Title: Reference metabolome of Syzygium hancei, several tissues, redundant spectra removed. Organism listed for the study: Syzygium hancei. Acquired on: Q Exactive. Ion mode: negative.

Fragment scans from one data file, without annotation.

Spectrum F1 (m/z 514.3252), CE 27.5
61.988:999

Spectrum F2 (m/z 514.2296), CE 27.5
451.234:999 61.988:460 125.025:406 452.237:103

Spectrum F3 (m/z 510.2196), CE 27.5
61.988:999

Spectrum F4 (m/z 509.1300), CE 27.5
509.127:999 169.014:743 125.025:581 271.046:530 211.025:304 195.066:157 313.056:141 123.009:132 59.014:109 151.004:106 107.014:92 168.006:92 331.067:86 491.121:64 117.056:62 139.004:60 71.014:58 61.988:54 135.045:47 140.012:44 272.050:40 89.024:36 137.024:35 136.989:34 113.024:33 74.991:32 120.012:32

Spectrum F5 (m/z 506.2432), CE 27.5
61.988:999 267.800:138 393.747:122 151.069:121 81.999:115 95.051:103

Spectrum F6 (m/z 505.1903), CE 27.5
116.929:999 99.926:120

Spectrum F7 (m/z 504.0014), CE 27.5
61.988:999 219.978:505 59.014:329 217.003:301 361.986:199 361.015:97 218.007:89 360.016:87 174.992:76 204.000:60 203.023:54 201.025:47 337.944:43 202.029:42

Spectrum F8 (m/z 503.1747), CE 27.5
116.929:999 99.926:120 117.929:46

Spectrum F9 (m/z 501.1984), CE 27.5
501.194:999 169.014:290 125.025:211 123.009:162 59.014:129 71.014:123 151.004:123 145.030:122 101.025:85 139.004:69 89.025:57 107.014:57 168.007:52 457.210:48 85.030:46 179.108:46 211.025:46 73.030:44 113.024:42 140.012:41 271.046:31 111.009:27 117.035:27 193.051:27 369.191:27 221.118:26 313.057:26 72.993:25

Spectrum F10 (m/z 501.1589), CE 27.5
116.929:999 99.926:119 70.087:75 117.929:51

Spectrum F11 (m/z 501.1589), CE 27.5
116.929:999 99.926:124 117.929:57

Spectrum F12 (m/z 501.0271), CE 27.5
217.003:999 59.014:753 359.015:585 201.026:309 174.993:214 360.016:64

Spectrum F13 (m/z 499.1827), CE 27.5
271.046:999 499.176:562 211.025:551 169.014:440 125.025:280 179.108:165 71.014:161 59.014:156 331.067:139 168.006:123 61.988:122 73.030:113 131.035:104 85.030:97 123.009:90 113.025:89 267.072:85 101.025:83 151.004:56 272.050:56 140.012:52 107.014:48 139.004:43

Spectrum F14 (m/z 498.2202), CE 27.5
61.988:999

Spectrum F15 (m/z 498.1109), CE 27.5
435.115:999 169.014:243 125.024:143 300.999:110 123.009:101 436.118:90 151.004:83 271.046:78 275.020:64 71.014:49 59.014:48 61.988:42 211.025:40

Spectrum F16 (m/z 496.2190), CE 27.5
61.988:999 433.223:909 125.025:163 434.227:92 166.027:53 179.035:48 152.011:45 124.017:41

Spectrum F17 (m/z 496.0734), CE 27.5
433.078:999 300.028:980 271.025:369 255.029:190 301.034:189 61.988:149 434.081:70 243.030:53 272.030:49 151.004:42

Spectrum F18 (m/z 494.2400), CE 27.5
61.988:999 431.244:606 139.040:119 432.247:77

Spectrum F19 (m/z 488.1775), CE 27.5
61.988:999

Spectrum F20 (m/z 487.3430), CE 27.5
487.343:999 69.632:19 409.311:10 363.271:5

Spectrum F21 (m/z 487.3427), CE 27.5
487.343:999 409.312:11

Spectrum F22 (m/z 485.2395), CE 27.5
485.244:999 323.186:950 165.092:902 136.053:700 157.087:472 150.069:337 96.960:184 305.176:181 59.014:139 169.014:98 98.956:96 125.025:90 149.061:88 324.191:82 261.186:68 139.076:65 71.014:63 97.066:53 322.177:50 101.025:40 113.025:40 123.009:40 166.096:40

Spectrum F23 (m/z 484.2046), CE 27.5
176.035:999 338.088:930 61.988:708 175.027:496 339.092:79 146.025:60 119.050:48 177.039:41

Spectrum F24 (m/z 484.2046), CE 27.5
176.035:999 338.088:857 61.988:722 175.028:454 339.091:78 146.025:55 119.050:48 177.039:47 148.041:45

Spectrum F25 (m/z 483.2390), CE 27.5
483.234:999 125.025:221 153.056:195 85.066:160 427.212:112 81.035:86 439.247:86 179.035:60 57.035:47 371.186:47 401.234:45 151.004:44 152.011:39 124.017:38 111.046:36 166.028:34 353.172:34 95.013:33 109.065:32 59.014:29 83.013:22 180.041:22 65.003:20 247.046:20 83.050:19 207.066:19 123.045:18 135.045:18

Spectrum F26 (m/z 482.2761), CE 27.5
61.988:999 419.281:304 255.233:264 152.996:80 139.040:48 78.959:47

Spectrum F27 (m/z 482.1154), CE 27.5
419.120:999 169.014:283 125.025:188 123.009:131 420.122:103 151.004:102 61.988:59 301.000:46 313.058:42

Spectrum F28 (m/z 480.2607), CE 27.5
61.988:999 417.265:240 152.996:84 245.043:78 253.217:58 78.959:55 59.014:44

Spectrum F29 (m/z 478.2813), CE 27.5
61.988:999 415.287:121

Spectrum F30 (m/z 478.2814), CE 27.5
61.988:999

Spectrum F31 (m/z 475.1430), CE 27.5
116.929:999 99.926:120 373.238:71 117.929:60

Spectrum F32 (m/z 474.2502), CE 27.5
61.988:999 412.368:566 430.375:276 410.352:194 205.160:175 458.256:175 385.240:154 206.163:143 411.361:101 383.261:94 431.380:64 200.936:60 215.208:57 96.074:55 394.763:53 278.864:51 188.150:50 218.141:48

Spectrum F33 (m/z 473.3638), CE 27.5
473.364:999 153.056:5 427.355:5

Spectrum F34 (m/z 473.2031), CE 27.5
179.108:999 267.108:926 59.014:585 101.024:456 71.014:433 307.086:239 135.118:224 161.046:221 89.024:216 85.030:211 96.960:204 161.097:188 113.025:186 73.029:160 321.156:135 183.030:119 159.103:113 168.007:91 169.014:86 105.056:81 311.150:81 125.024:73 119.035:68 57.034:66 87.045:66 145.029:61 393.156:60 72.993:57

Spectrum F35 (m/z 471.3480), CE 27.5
471.348:999 69.639:25 423.326:8

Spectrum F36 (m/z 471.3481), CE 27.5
471.348:999 69.762:12

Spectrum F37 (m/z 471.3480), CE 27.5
471.348:999 69.678:15

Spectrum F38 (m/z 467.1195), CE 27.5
467.126:999 169.014:922 153.056:679 125.025:676 123.045:617 313.056:403 123.009:161 300.999:159 152.012:127 108.022:110 107.014:106 391.031:103 151.004:96 423.093:83 275.020:73 109.030:68 168.007:57 139.004:53 153.020:46 71.014:44 315.073:40 140.012:37

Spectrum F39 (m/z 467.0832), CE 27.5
169.014:999 125.024:719 467.080:699 123.045:584 153.056:560 313.056:398 152.011:341 108.022:299 423.092:223 123.009:172 107.014:148 109.030:148 315.072:125 151.004:124 300.999:109 153.020:104 391.032:84 168.006:73 139.004:67 193.986:54 71.014:50 275.019:44 95.014:43 140.011:42

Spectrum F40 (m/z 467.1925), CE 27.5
169.014:999 125.025:929 177.041:381 123.009:177 107.014:127 329.052:125 71.014:118 75.009:118 151.004:108 85.030:88 59.014:86 101.024:60 139.004:57 211.025:56 140.012:46 170.019:44 57.034:42 81.034:41 168.006:41

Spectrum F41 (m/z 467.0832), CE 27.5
169.014:999 125.024:719 467.080:699 123.045:584 153.056:560 313.056:398 152.011:341 108.022:299 423.092:223 123.009:172 107.014:148 109.030:148 315.072:125 151.004:124 300.999:109 153.020:104 391.032:84 168.006:73 139.004:67 193.986:54 71.014:50 275.019:44 95.014:43 140.011:42

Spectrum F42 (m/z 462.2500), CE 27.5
61.988:999 69.626:50

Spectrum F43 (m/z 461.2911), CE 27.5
461.295:999 141.056:233 113.061:110 153.056:86 401.270:85 59.014:71 125.061:67 417.347:67 419.288:59 415.286:58 85.066:57 181.051:57 97.066:51 123.046:41 403.247:40 417.301:39 166.064:37 85.030:33 402.277:31 57.035:30 95.051:28 139.077:28 108.022:27 329.215:27 192.080:25 165.057:24 137.061:22 191.036:21

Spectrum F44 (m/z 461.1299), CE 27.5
59.014:999 89.024:549 57.034:548 71.014:394 101.024:344 309.119:315 169.014:297 99.045:270 125.024:265 195.066:250 119.035:217 179.056:209 113.025:189 271.046:183 401.181:181 211.024:167 183.066:166 123.009:108 243.087:94 165.019:90 151.004:85 161.046:84 85.030:79 180.043:70 129.056:66 300.999:62 95.014:59 107.014:59

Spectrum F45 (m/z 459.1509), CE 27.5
459.146:999 307.140:798 145.089:523 169.014:213 59.015:166 125.027:146 99.084:130 89.026:115 101.026:107 59.012:97 71.016:94 211.025:89 271.046:76 308.144:65 123.011:56 119.037:53 113.027:50 127.079:40 168.007:40 107.016:38 71.011:34

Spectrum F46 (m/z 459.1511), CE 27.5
307.140:999 459.147:880 145.087:815 169.014:511 59.014:498 125.025:435 71.014:297 89.025:245 123.009:233 101.025:218 99.082:212 113.025:157 211.025:147 151.004:145 168.007:133 85.030:131 271.046:100 119.035:88 73.030:84 107.014:83 139.004:78 308.143:68 140.012:61 313.057:58 72.993:51 111.009:51 117.056:50 166.051:48

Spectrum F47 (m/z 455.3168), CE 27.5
455.314:999 411.327:285 167.071:118 123.082:103 412.327:42 99.081:32 79.019:30 87.045:16 411.274:16 57.035:14 149.061:12 152.048:12 163.076:12

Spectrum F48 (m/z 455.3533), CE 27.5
455.353:999 69.553:24 407.331:8

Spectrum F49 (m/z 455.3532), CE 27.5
455.353:999 70.079:18

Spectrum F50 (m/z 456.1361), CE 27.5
61.988:999 96.960:54

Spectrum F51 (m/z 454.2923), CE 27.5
61.988:999
